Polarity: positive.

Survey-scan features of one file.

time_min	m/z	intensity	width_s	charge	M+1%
3.54	679.353	4.1e3	2	2	87
3.54	686.930	3.6e3	3	-	-
3.54	687.339	3.4e3	3	-	-
3.54	465.891	3.3e3	2	3	75
3.55	712.045	6.6e3	2	3	134
3.55	687.133	3.5e3	2	-	-
3.56	272.933	7.4e3	6	-	-
3.56	853.810	7.1e3	2	-	-
3.56	854.011	5.3e3	2	-	-
3.56	853.606	5.2e3	2	-	-
3.56	257.979	3.9e3	21	-	-
3.56	816.600	3.6e3	2	-	-
3.56	648.765	1.1e4	2	2	69
3.56	976.728	6.3e3	2	-	-
3.56	976.483	6.0e3	2	2	105
3.56	629.792	4.7e3	3	2	60
3.56	816.402	4.1e3	2	-	-
3.56	854.210	3.5e3	2	-	-
3.56	977.228	3.4e3	2	-	-
3.56	640.779	3.4e3	1	2	70
3.57	608.306	4.7e3	2	3	96
3.58	722.288	3.2e3	2	-	-
3.58	709.306	4.8e3	2	3	79
3.58	237.002	4.3e3	2	-	-
3.60	489.557	1.0e4	2	3	77
3.60	471.580	7.8e3	2	3	89
3.60	970.421	5.4e3	2	2	105
3.60	728.850	3.7e3	2	-	-
3.60	563.809	3.7e3	2	2	58
3.60	659.934	3.2e3	2	3	128
3.60	477.576	1.5e4	2	-	-
3.60	725.845	1.2e4	2	2	81
3.60	733.829	1.1e4	2	2	74
3.60	717.863	8.9e3	2	2	78
3.60	736.838	6.1e3	2	2	80
3.60	771.903	4.5e3	2	2	71
3.61	998.501	9.3e3	2	1	15
3.61	998.297	7.2e3	2	-	-
3.61	831.916	5.8e3	2	3	121
3.61	998.899	4.5e3	3	-	-
3.61	825.448	3.7e3	2	1	61
3.61	832.086	7.6e3	2	3	91
3.61	236.168	6.0e3	5	-	-
3.61	998.695	5.9e3	3	-	-
3.61	998.102	4.6e3	2	1	59
3.61	813.735	3.9e3	2	-	-
3.62	149.060	1.3e4	3	-	-
3.62	295.049	4.2e3	3	-	-
3.62	199.131	5.7e3	1	-	-
3.63	312.152	4.7e3	3	-	-
3.64	761.588	3.3e3	2	-	-
3.64	456.187	6.9e3	2	2	37
3.65	922.296	4.0e3	3	-	-
3.65	768.420	9.5e3	3	-	-
3.65	921.903	8.6e3	2	-	-
3.65	331.204	7.7e3	2	-	-
3.65	768.254	7.6e3	2	3	124
3.65	760.580	7.4e3	11	-	-
3.65	921.699	6.5e3	2	-	-
3.65	768.752	5.3e3	2	-	-
3.65	234.203	3.9e3	2	-	-
3.66	703.573	9.0e3	23	-	-
3.66	371.265	6.3e3	21	-	-
3.66	922.110	6.1e3	2	-	-
3.66	768.762	4.4e3	3	-	-
3.66	725.552	3.3e3	12	-	-
3.66	279.092	7.9e3	8	-	-
3.67	126.991	4.4e3	20	-	-
3.68	279.096	7.6e3	4	-	-
3.68	704.577	4.0e3	23	-	-
3.68	737.403	3.6e3	2	-	-
3.68	272.936	7.6e3	5	-	-
3.68	218.977	3.3e3	9	-	-
3.69	547.781	7.0e3	2	2	68
3.73	272.933	7.8e3	12	-	-
3.73	782.566	4.5e3	9	-	-
3.73	748.823	3.5e3	2	2	102
3.74	337.225	8.3e3	2	-	-
3.74	239.966	7.3e3	22	1	21
3.75	771.371	3.3e3	2	2	84
3.76	326.084	9.8e3	2	-	-
3.77	185.115	4.6e3	42	-	-
3.77	620.601	3.3e3	2	3	76
3.77	761.915	7.0e3	3	2	66
3.77	910.918	5.3e3	2	2	95
3.77	762.252	4.8e3	3	-	-
3.77	168.024	3.5e3	113	-	-
3.77	218.974	3.2e3	5	-	-
3.78	272.936	7.3e3	3	-	-
3.78	914.093	6.6e3	2	-	-
3.78	914.295	5.6e3	3	-	-
3.78	236.999	5.1e3	26	-	-
3.78	761.742	5.1e3	3	3	134
3.78	913.889	4.9e3	3	-	-
3.78	914.495	4.2e3	2	-	-
3.79	385.147	1.9e4	2	1	16
3.79	665.140	4.5e3	3	-	-
3.80	505.721	5.9e3	2	2	55
3.80	664.934	4.5e3	2	-	-
3.80	147.035	3.6e3	54	-	-
3.82	204.174	5.0e3	2	-	-
3.82	653.532	4.5e3	2	-	-
3.82	653.733	4.1e3	2	-	-
3.82	363.217	6.1e3	2	-	-
3.83	773.709	4.0e3	2	-	-
3.83	676.797	1.6e4	2	2	65
3.83	668.813	5.0e3	2	2	83
3.84	657.821	1.0e4	3	2	71
3.84	975.428	3.6e3	2	-	-
3.84	962.117	3.4e3	2	-	-
3.85	758.568	1.5e4	24	-	-
3.85	754.512	3.3e3	2	-	-
3.86	279.092	8.3e3	44	1	20
3.87	726.547	3.7e3	4	-	-
3.88	817.425	4.0e3	3	-	-
3.88	714.950	3.7e3	3	-	-
3.88	478.327	3.4e3	30	-	-
3.89	714.806	3.6e3	2	-	-
3.90	806.565	5.4e3	15	-	-
3.90	783.568	4.6e3	14	-	-
3.90	837.416	3.2e3	2	-	-
3.90	808.588	4.1e3	8	-	-
3.91	272.933	6.8e3	4	-	-
3.91	398.762	5.3e3	24	-	-
3.91	780.550	5.2e3	21	-	-
3.92	760.582	2.0e4	24	-	-
3.92	759.572	6.1e3	20	-	-
3.93	809.590	3.8e3	3	-	-
3.93	257.979	3.2e3	2	-	-
3.93	786.597	9.8e3	24	-	-
3.93	784.581	7.6e3	25	-	-
3.94	399.769	6.6e3	26	-	-
3.94	412.777	3.4e3	26	-	-
3.95	787.614	3.8e3	3	-	-
3.96	942.437	3.3e3	3	-	-
3.96	782.564	8.6e3	20	-	-
3.97	785.590	6.8e3	7	-	-
3.98	703.585	3.3e3	3	-	-
3.98	808.578	5.2e3	25	-	-
3.98	710.862	4.6e3	2	-	-
3.99	810.598	5.7e3	25	-	-
3.99	761.586	8.1e3	24	-	-
3.99	710.613	5.1e3	2	2	60
4.00	714.709	9.5e3	2	-	-
4.00	715.044	5.3e3	3	-	-
4.01	714.384	9.7e3	3	-	-
4.01	272.936	6.6e3	22	-	-
4.01	188.919	1.3e4	1	-	-
4.01	231.909	9.3e3	101	-	-
4.01	273.955	7.4e3	11	-	-
4.01	216.951	3.6e3	125	-	-
4.02	272.933	6.8e3	3	-	-
4.02	887.916	4.4e3	2	-	-
4.02	257.975	3.5e3	2	-	-
4.03	788.613	3.3e3	10	-	-
4.03	703.564	3.4e3	3	-	-
4.04	738.052	6.8e3	2	3	124
4.05	734.571	4.0e3	12	-	-
4.05	785.587	3.5e3	2	-	-
4.07	126.992	3.2e3	5	-	-
4.07	812.625	3.9e3	4	-	-
4.08	366.139	3.3e3	16	-	-
4.09	759.576	4.9e3	7	-	-
4.09	239.966	6.0e3	4	-	-
4.10	831.032	4.4e3	2	-	-
4.10	759.350	4.9e3	2	-	-
4.12	296.119	6.3e3	2	-	-
4.13	299.110	5.5e3	3	-	-
4.15	988.529	1.4e4	3	-	-
4.15	933.612	5.0e3	3	-	-
4.16	987.520	5.6e3	2	-	-
4.16	782.563	5.7e3	4	1	66
4.17	375.234	4.8e3	2	-	-
4.19	848.441	3.7e3	3	3	128
4.19	393.224	3.4e3	2	-	-
4.20	856.187	4.7e3	3	-	-
4.20	213.146	4.6e3	3	-	-
4.20	848.606	4.5e3	3	-	-
4.20	856.317	6.4e3	2	-	-
4.20	856.469	4.0e3	3	-	-
4.21	357.137	4.4e3	3	-	-
4.21	487.152	3.9e3	2	-	-
4.22	266.174	6.9e3	2	-	-
4.22	226.182	5.2e3	3	-	-
4.22	261.110	4.7e3	3	-	-
4.25	307.182	3.3e3	2	-	-
4.26	257.979	3.7e3	7	-	-
4.27	290.074	8.8e3	4	-	-
4.27	439.160	4.7e3	3	-	-
4.27	836.466	3.3e3	3	-	-
4.28	836.267	3.3e3	3	-	-
4.28	836.665	3.3e3	2	-	-
4.28	782.572	3.2e3	3	-	-
4.29	202.216	9.9e3	2	-	-
4.31	987.992	9.8e3	2	-	-
4.31	987.739	9.2e3	2	2	96
4.31	988.490	4.8e3	2	-	-
4.31	987.489	3.9e3	3	-	-
4.31	797.993	3.5e3	2	-	-
4.32	262.110	5.1e3	3	-	-
4.32	929.406	3.9e3	1	-	-
4.32	798.379	4.0e3	3	-	-
4.33	272.936	6.9e3	2	-	-
4.36	126.995	4.1e3	4	-	-
4.37	851.790	3.6e3	5	-	-
4.39	257.979	3.7e3	8	-	-
4.40	245.135	3.4e3	2	-	-
4.40	163.074	3.2e3	3	-	-
4.41	246.151	1.5e4	3	-	-
4.41	845.388	3.5e3	1	3	78
4.41	627.540	3.3e3	3	-	-
4.43	210.186	4.5e3	3	-	-
4.44	256.954	3.2e3	21	-	-
4.46	126.990	4.4e3	6	-	-
4.46	329.158	3.3e3	3	-	-
4.49	236.999	5.1e3	41	-	-
4.51	316.055	1.4e4	2	-	-
4.51	188.921	1.4e4	2	-	-
4.51	101.950	9.3e3	55	-	-
4.51	280.097	6.6e3	2	-	-
4.51	273.955	5.7e3	16	-	-
4.52	272.933	7.9e3	9	-	-
4.52	282.903	3.3e3	8	-	-
4.54	181.122	4.6e3	3	-	-
4.55	255.010	3.2e3	15	-	-
4.56	282.907	3.3e3	2	-	-
4.56	557.219	9.4e3	2	1	38
4.56	236.999	4.5e3	2	-	-
4.59	257.979	3.5e3	33	-	-
4.59	90.507	3.7e3	3	-	-
4.60	90.526	4.1e3	143	-	-
4.60	272.933	8.2e3	3	-	-
4.60	287.173	7.5e3	2	-	-
4.60	761.588	3.4e3	10	-	-
4.61	236.999	5.0e3	4	-	-
4.62	316.249	3.8e3	2	-	-
4.63	367.136	6.7e3	3	-	-
4.65	250.177	7.0e3	7	-	-
4.65	273.955	3.5e3	6	-	-
4.65	126.990	4.4e3	7	-	-
4.66	257.975	3.5e3	7	-	-
4.66	237.002	4.5e3	2	-	-
4.66	301.075	4.2e3	72	-	-
4.67	279.092	1.2e4	18	-	-
4.70	271.188	1.0e4	3	-	-
4.71	236.999	4.3e3	2	-	-
4.72	782.564	3.9e3	9	1	57
4.73	292.153	1.6e4	3	1	19
4.75	231.910	5.7e3	2	-	-
4.76	236.999	5.5e3	6	-	-
4.77	156.041	8.7e3	262	-	-
4.77	215.093	5.0e3	108	-	-
4.77	273.955	3.3e3	4	-	-
4.78	359.290	4.4e3	3	-	-
4.78	206.190	3.5e3	3	-	-
4.78	260.166	6.3e3	4	-	-
4.80	231.907	6.0e3	2	-	-
4.82	90.526	4.2e3	4	-	-
4.83	353.157	5.9e3	2	-	-
4.83	219.896	3.3e3	7	-	-
4.84	147.035	3.6e3	44	-	-
4.86	309.131	1.3e4	2	1	12
4.86	231.907	6.2e3	16	-	-
4.86	103.955	3.5e3	18	-	-
4.86	229.139	3.4e3	16	-	-
4.86	365.274	5.8e3	3	-	-
4.86	475.237	4.1e3	3	-	-
4.86	240.232	3.9e3	2	-	-
4.86	343.295	3.6e3	2	-	-
4.87	255.153	3.6e3	3	-	-
4.89	256.263	3.2e3	3	-	-
4.89	350.140	3.5e3	3	-	-
4.90	171.141	3.5e3	3	-	-
4.90	219.899	3.4e3	7	-	-
4.92	272.933	8.5e3	13	-	-
4.95	344.218	4.6e3	3	-	-
4.97	616.176	1.5e4	3	1	37
4.97	288.291	9.9e3	3	-	-
4.98	245.077	5.5e3	2	-	-
4.98	385.306	5.5e3	2	1	24
5.00	158.961	1.1e4	125	-	-
5.01	272.933	8.2e3	4	-	-
5.01	88.953	1.9e4	2	-	-
5.01	241.978	1.7e4	2	-	-
5.01	198.940	1.3e4	61	-	-
5.01	316.054	1.2e4	2	-	-
5.01	151.035	7.1e3	117	-	-
5.01	280.097	6.4e3	1	-	-
5.01	273.955	5.7e3	4	-	-
5.01	229.143	4.2e3	3	-	-
5.01	100.111	4.0e3	1	-	-
5.01	259.987	3.4e3	2	-	-
5.02	167.013	1.7e4	125	-	-
5.02	282.903	4.0e3	24	-	-
5.03	272.257	1.1e4	3	1	16
5.03	129.979	3.6e3	235	-	-
5.03	126.990	4.9e3	19	-	-
5.03	219.899	3.3e3	7	-	-
5.05	184.003	1.3e4	251	-	-
5.05	237.002	4.7e3	2	-	-
5.06	239.966	8.7e3	69	-	-
5.06	399.770	3.6e3	33	-	-
5.06	282.903	3.5e3	6	-	-
5.08	465.346	5.2e3	2	1	27
5.08	286.141	3.4e3	2	-	-
5.09	255.945	1.4e4	196	-	-
5.09	443.232	4.0e3	2	-	-
5.09	256.954	3.6e3	9	-	-
5.10	318.106	1.0e4	3	1	15
5.11	535.204	1.4e4	2	1	25
5.11	208.943	6.2e3	164	-	-
5.12	147.035	3.9e3	64	-	-
5.13	272.936	8.2e3	2	-	-
5.16	214.252	1.1e4	3	1	17
5.16	350.986	6.0e3	4	-	-
5.16	219.896	3.3e3	7	-	-
5.16	348.990	6.1e3	4	-	-
5.16	236.999	5.1e3	29	-	-
5.16	329.002	3.7e3	4	-	-
5.16	327.008	3.2e3	4	-	-
5.17	231.907	6.5e3	4	-	-
5.18	388.304	5.0e3	4	1	28
5.19	256.299	6.5e3	3	-	-
5.19	419.239	4.7e3	2	-	-
5.19	327.178	3.3e3	3	-	-
5.19	289.104	4.0e3	3	-	-
5.19	282.903	4.0e3	6	-	-
5.21	257.975	3.7e3	11	-	-
5.21	228.267	6.4e3	3	-	-
5.22	231.250	8.4e3	3	-	-
5.22	272.936	8.3e3	5	-	-
5.23	344.281	1.9e4	2	1	20
5.23	714.981	4.5e3	3	3	97
5.23	372.242	3.5e3	3	-	-
5.26	123.040	1.3e4	263	-	-
5.26	218.151	5.0e3	109	-	-
5.27	134.117	5.1e3	128	-	-
5.27	73.532	4.5e3	126	-	-
5.27	238.216	6.4e3	3	-	-
5.28	82.014	6.1e3	253	-	-
5.28	847.050	4.7e3	3	-	-
5.28	839.459	8.4e3	3	-	-
5.28	839.660	7.5e3	4	-	-
5.28	840.062	3.7e3	3	-	-
5.29	839.263	6.7e3	3	1	26
5.29	839.863	5.1e3	3	-	-
5.29	847.247	4.8e3	3	-	-
5.29	846.850	4.2e3	3	-	-
5.29	847.454	3.8e3	3	-	-
5.29	703.572	3.4e3	72	1	36
5.29	257.979	3.2e3	8	-	-
5.29	321.146	3.2e3	3	-	-
5.29	839.061	3.2e3	3	-	-
5.30	219.899	3.3e3	2	-	-
5.32	174.127	2.1e4	3	1	13
5.32	112.978	1.1e4	262	-	-
5.33	298.273	5.8e3	3	1	26
5.33	229.139	3.6e3	21	-	-
5.33	209.190	3.5e3	5	-	-
5.34	324.235	1.3e4	3	1	27
5.34	239.966	8.3e3	15	-	-
5.35	168.028	5.3e3	6	-	-
5.36	185.114	7.1e3	78	-	-
5.37	627.533	4.1e3	75	-	-
5.38	272.933	8.1e3	7	-	-
5.38	236.999	4.7e3	3	-	-
5.38	256.954	3.6e3	15	-	-
5.38	219.899	3.2e3	15	-	-
5.40	370.355	4.1e3	19	-	-
5.40	168.023	3.6e3	4	-	-
5.41	255.945	1.2e4	3	-	-
5.41	453.169	8.4e3	4	1	22
5.41	415.211	7.5e3	3	1	27
5.41	126.990	5.0e3	34	-	-
5.41	514.317	3.5e3	3	1	35
5.42	272.933	8.3e3	3	-	-
5.43	231.907	5.8e3	4	-	-
5.43	268.264	7.4e3	2	1	17
5.44	429.368	2.2e4	3	1	23
5.44	268.261	7.5e3	3	1	16
5.44	346.197	1.8e4	3	1	22
5.44	230.122	7.7e3	3	2	37
5.45	159.076	1.2e4	2	-	-
5.45	307.127	1.2e4	2	1	13
5.45	325.138	1.2e4	2	1	17
5.45	482.324	9.6e3	2	1	27
5.45	459.633	7.6e3	2	-	-
5.45	521.219	6.8e3	3	1	32
5.45	538.208	4.0e3	3	1	26
5.47	301.132	4.2e3	2	-	-
5.47	288.200	2.2e4	3	1	19
5.47	168.028	4.6e3	3	-	-
5.49	370.295	7.5e3	2	-	-
5.49	337.233	5.1e3	4	-	-
5.49	395.325	3.8e3	3	1	32
5.50	468.308	8.8e3	2	1	22
5.50	156.043	7.2e3	3	-	-
5.50	293.209	6.2e3	3	-	-
5.50	279.092	9.5e3	38	1	20
5.51	457.231	6.6e3	3	1	31
